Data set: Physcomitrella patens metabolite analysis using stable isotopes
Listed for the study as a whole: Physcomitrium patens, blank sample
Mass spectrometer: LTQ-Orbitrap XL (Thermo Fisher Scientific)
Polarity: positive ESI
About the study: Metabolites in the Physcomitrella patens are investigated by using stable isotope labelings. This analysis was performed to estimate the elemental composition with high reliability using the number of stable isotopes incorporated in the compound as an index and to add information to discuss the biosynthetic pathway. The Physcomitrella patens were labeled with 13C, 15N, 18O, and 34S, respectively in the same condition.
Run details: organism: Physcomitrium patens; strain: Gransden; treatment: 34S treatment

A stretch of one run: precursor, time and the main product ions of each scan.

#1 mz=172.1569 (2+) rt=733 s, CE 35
163.7362 (100), 142.6462 (14), 272.2611 (14), 255.1398 (11)

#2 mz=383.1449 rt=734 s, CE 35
203.0873 (100), 221.0447 (11), 365.1502 (6)

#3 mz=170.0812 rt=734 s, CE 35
152.1085 (100)

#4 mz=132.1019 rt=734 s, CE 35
86.0645 (100)

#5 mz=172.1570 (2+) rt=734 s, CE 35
163.7316 (100), 272.2659 (13), 142.6874 (13), 255.1820 (10)

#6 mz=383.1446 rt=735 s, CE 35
203.1386 (100), 221.0566 (9), 365.0826 (4)

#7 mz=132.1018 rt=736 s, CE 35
86.0675 (100)

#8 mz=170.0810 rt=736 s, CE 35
152.0917 (100), 110.0182 (7)

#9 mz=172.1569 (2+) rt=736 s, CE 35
163.7003 (100), 142.6934 (14), 272.2311 (13), 255.1275 (11)

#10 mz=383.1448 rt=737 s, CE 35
203.0786 (100), 221.1036 (12), 365.1276 (5)

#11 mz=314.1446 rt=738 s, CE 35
134.9836 (100), 278.9181 (87), 296.7144 (46), 117.0691 (24), 278.2530 (17), 296.0710 (11), 295.3598 (6), 99.0490 (5)

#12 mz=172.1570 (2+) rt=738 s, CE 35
163.6921 (100), 272.2960 (13), 142.6975 (13), 255.1500 (10)

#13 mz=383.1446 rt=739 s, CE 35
203.1089 (100), 221.0624 (9), 365.1304 (4)

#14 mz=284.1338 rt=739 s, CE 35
104.9994 (100), 87.0366 (21), 265.7104 (7)

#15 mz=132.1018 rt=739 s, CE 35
86.0931 (100)

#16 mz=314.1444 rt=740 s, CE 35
134.9793 (100), 279.0268 (92), 296.7559 (53), 116.9607 (23), 296.0360 (21), 295.3173 (7), 99.0152 (6)

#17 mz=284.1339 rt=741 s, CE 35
104.9800 (100), 266.7138 (56), 87.0559 (20)

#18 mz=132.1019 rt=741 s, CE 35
86.0704 (100)

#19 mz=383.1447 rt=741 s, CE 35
203.0889 (100), 221.1482 (10), 365.1626 (4)

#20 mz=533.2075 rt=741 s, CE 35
370.6624 (100), 428.7235 (86), 266.7470 (56), 352.6530 (14), 427.6724 (8), 369.9057 (8), 324.9695 (8), 418.1569 (5), 351.9149 (5), 265.7565 (4)

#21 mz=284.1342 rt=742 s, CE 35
105.0070 (100), 87.0124 (20)

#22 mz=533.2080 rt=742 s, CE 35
370.7408 (100), 428.6927 (93), 266.7090 (71), 427.9285 (23), 370.0186 (10), 324.8207 (8), 266.0970 (6)

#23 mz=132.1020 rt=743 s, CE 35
86.0944 (100)

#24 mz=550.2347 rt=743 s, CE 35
532.7816 (100), 284.0585 (69), 532.0699 (22), 417.2021 (8), 531.3576 (7), 364.0393 (5), 525.6057 (4)

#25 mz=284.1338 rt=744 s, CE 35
105.0190 (100), 266.7151 (53), 87.0418 (21)

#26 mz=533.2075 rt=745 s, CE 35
428.7760 (100), 370.8510 (83), 370.2184 (35), 352.6575 (17), 427.9383 (13), 265.7284 (13), 324.9132 (6), 427.1248 (5), 404.0964 (4), 514.6158 (4), 352.0555 (4)

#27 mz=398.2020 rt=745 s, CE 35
132.0568 (100)

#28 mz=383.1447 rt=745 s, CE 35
203.0706 (100), 221.1464 (10), 365.1604 (5)

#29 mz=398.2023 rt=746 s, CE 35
132.0526 (100)

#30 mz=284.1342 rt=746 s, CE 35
104.9737 (100), 87.0319 (21)

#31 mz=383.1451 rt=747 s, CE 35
203.1299 (100), 221.0626 (12), 365.1576 (5)

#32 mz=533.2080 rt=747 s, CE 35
266.7567 (100), 428.7648 (97), 515.0141 (85), 489.0417 (42), 427.8546 (33), 516.2302 (27), 329.0263 (27), 418.3083 (27), 471.3690 (24), 404.2062 (22), 473.0150 (19), 523.7731 (18), 325.0866 (17), 457.7549 (13), 409.3340 (11), 467.0889 (11), 335.2036 (10), 249.2195 (10)

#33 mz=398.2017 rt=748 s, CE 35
132.0409 (100)

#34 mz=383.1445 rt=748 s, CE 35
203.1608 (100), 221.0317 (10), 365.1295 (5)

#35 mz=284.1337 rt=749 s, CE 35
105.0682 (100), 86.9852 (20), 197.0392 (6), 152.0700 (5)

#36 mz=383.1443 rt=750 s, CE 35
203.1413 (100), 221.0592 (9), 365.1566 (5)

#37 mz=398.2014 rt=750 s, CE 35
132.0964 (100)

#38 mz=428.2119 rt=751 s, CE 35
132.0846 (100), 410.1139 (5)

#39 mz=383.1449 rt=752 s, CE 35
203.1178 (100), 221.0508 (11), 365.2423 (5)

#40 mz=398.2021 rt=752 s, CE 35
132.0471 (100), 380.2526 (4)

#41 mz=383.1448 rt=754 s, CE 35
203.0677 (100), 221.0732 (12), 365.1458 (5)

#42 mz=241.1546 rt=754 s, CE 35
196.0829 (100), 128.1692 (28), 84.0390 (23), 144.0871 (14), 213.2310 (6), 168.0470 (5), 223.0897 (4), 98.0643 (4)

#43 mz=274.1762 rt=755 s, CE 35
100.0686 (100), 147.0728 (95), 257.1350 (19), 130.1204 (15)

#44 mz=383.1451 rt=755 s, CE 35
203.0611 (100), 221.0805 (12), 365.1328 (6)

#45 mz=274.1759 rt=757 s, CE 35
100.0857 (100), 147.0272 (96), 257.2373 (20), 130.1642 (17)

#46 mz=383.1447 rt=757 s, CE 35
203.1386 (100), 221.0250 (12), 365.1134 (6)

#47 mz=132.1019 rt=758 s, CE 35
86.0816 (100)

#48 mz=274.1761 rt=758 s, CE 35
100.0909 (100), 147.0834 (99), 257.1392 (17), 130.1001 (17)

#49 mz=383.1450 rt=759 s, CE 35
203.0764 (100), 221.0872 (10), 365.1071 (6)

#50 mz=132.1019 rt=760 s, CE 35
86.0751 (100)

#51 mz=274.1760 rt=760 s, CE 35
100.1012 (100), 147.0893 (96), 257.1326 (17), 130.0930 (15)

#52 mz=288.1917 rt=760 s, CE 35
114.1081 (100)

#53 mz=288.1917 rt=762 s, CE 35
114.1133 (100)

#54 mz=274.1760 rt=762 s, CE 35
147.0424 (100), 100.1045 (95), 257.2125 (18), 130.0122 (18), 114.1333 (8), 256.0311 (6)

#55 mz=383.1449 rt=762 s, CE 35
203.0869 (100), 221.0609 (11), 365.1918 (8), 134.1412 (4)

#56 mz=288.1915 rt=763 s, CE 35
114.1010 (100)

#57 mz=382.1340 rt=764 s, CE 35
134.1450 (100), 364.1352 (92), 346.0695 (55), 176.1461 (24), 296.1459 (17), 328.1733 (12), 324.1855 (10), 306.1054 (10), 224.2351 (5), 336.0586 (4)

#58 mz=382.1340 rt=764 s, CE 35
203.0674 (100), 134.0833 (17), 365.1439 (14), 364.1369 (12), 221.2184 (11), 346.1191 (7), 347.1117 (6), 176.1599 (4)

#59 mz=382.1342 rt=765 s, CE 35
134.0831 (100), 364.0883 (86), 346.2000 (53), 176.0786 (22), 296.2623 (13), 328.0443 (11), 306.1888 (10), 324.0782 (6), 320.1784 (5), 224.0624 (5)

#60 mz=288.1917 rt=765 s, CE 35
114.1123 (100)

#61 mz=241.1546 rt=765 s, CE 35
196.1458 (100), 128.1681 (27), 84.0233 (24), 144.1806 (17), 195.2168 (6), 168.1880 (5), 223.1099 (4)

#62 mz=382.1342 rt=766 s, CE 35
134.0812 (100), 364.1393 (85), 346.1241 (57), 176.0843 (23), 296.0799 (15), 328.0812 (11), 306.1528 (8), 324.0911 (8), 224.0273 (6), 320.2094 (5), 116.0713 (4)

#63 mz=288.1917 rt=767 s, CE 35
114.1228 (100)

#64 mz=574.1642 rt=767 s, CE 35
476.1008 (100), 475.4921 (15), 555.7861 (8), 556.4935 (4)

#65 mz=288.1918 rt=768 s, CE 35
114.1101 (100)

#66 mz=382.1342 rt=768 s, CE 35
134.1469 (100), 364.0714 (90), 346.1404 (55), 176.0830 (23), 296.1261 (19), 306.0944 (14), 328.1874 (10), 324.2177 (9), 336.1488 (5), 224.1430 (5), 116.1263 (4)

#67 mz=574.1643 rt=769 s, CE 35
476.0677 (100), 556.1891 (8)

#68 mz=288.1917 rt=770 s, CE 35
114.0737 (100)

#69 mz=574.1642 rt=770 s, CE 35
476.2063 (100), 556.2261 (12), 475.4795 (10), 412.0413 (8), 530.2316 (7), 329.0405 (6), 397.3680 (5)

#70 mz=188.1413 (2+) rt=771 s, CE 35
107.0163 (100), 210.1515 (87), 302.2306 (73), 232.1182 (53), 316.3020 (43), 126.0751 (38), 317.1898 (30), 58.0545 (26), 58.9919 (26), 170.1354 (24), 217.1642 (18), 303.2162 (15), 60.1006 (14), 304.2203 (11), 218.1803 (11), 211.3058 (9), 318.3006 (7), 233.1893 (7)

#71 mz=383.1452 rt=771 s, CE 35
203.1048 (100), 221.1186 (12), 365.2001 (7)

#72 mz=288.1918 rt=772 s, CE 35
114.0782 (100)

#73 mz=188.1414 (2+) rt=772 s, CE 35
107.0243 (100), 210.1515 (76), 302.1701 (70), 232.1631 (42), 316.2538 (39), 126.1468 (38), 317.1865 (30), 59.0087 (28), 58.0249 (25), 217.1681 (21), 170.0886 (19), 60.0424 (13), 303.2532 (11), 304.3158 (10), 318.2308 (7), 211.2538 (7), 218.1887 (6), 108.1254 (6)

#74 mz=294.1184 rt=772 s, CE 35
276.0345 (100)
